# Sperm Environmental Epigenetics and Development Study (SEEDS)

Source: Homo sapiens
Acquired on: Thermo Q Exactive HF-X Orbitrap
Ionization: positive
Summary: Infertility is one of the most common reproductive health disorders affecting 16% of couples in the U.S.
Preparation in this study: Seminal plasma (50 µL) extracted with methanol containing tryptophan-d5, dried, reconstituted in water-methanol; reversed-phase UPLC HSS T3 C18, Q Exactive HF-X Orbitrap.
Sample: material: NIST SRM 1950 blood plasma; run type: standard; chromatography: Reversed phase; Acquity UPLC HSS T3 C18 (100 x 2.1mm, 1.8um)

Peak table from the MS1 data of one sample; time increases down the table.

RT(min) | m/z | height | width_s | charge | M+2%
6.46 | 140.0319 | 1.4e5 | 31 | - | -
6.48 | 127.0347 | 5.3e6 | 180 | - | -
6.48 | 153.0547 | 2.8e6 | 6 | - | -
6.48 | 116.9890 | 3.1e5 | 17 | - | -
6.48 | 185.0289 | 1.7e5 | 25 | - | -
6.51 | 99.0805 | 1.0e7 | 109 | - | -
6.51 | 125.0391 | 5.3e6 | 22 | - | -
6.51 | 146.0602 | 3.9e6 | 5 | - | -
6.51 | 121.0285 | 2.4e6 | 6 | - | -
6.51 | 251.0061 | 4.0e5 | 271 | - | -
6.51 | 213.0006 | 1.4e5 | 20 | - | -
6.53 | 160.1333 | 5.6e6 | 5 | - | -
6.53 | 153.1275 | 4.5e6 | 513 | - | -
6.53 | 135.1169 | 6.2e5 | 12 | - | -
6.53 | 239.1253 | 4.9e5 | 8 | - | -
6.53 | 137.0598 | 4.3e5 | 8 | - | -
6.53 | 156.0809 | 4.0e5 | 9 | - | -
6.53 | 174.9914 | 3.4e5 | 11 | - | -
6.53 | 226.9515 | 2.1e5 | 41 | - | -
6.53 | 158.1177 | 2.1e5 | 48 | - | -
6.53 | 163.0054 | 1.8e5 | 29 | - | -
6.56 | 126.0551 | 6.7e5 | 26 | - | -
6.56 | 164.9885 | 4.0e5 | 63 | - | -
6.56 | 170.0965 | 3.5e5 | 28 | - | -
6.56 | 153.0660 | 1.5e5 | 29 | - | -
6.56 | 94.0414 | 1.5e5 | 19 | - | -
6.58 | 143.0340 | 9.4e5 | 20 | - | -
6.58 | 205.0836 | 7.8e5 | 12 | - | -
6.58 | 181.0492 | 3.3e5 | 17 | - | -
6.58 | 183.1017 | 2.9e5 | 38 | - | -
6.58 | 182.0418 | 1.5e5 | 8 | - | -
6.64 | 143.1068 | 5.7e5 | 14 | - | -
6.66 | 165.0887 | 3.6e6 | 12 | 1 | -
6.66 | 82.0264 | 1.9e5 | 22 | - | -
6.69 | 84.9597 | 9.1e6 | 15 | - | -
6.69 | 161.0122 | 3.2e6 | 15 | - | -
6.69 | 91.0948 | 1.5e5 | 26 | - | -
6.71 | 207.0629 | 1.9e5 | 11 | - | -
6.71 | 239.0585 | 1.5e5 | 12 | - | -
6.74 | 215.1254 | 1.9e6 | 6 | - | -
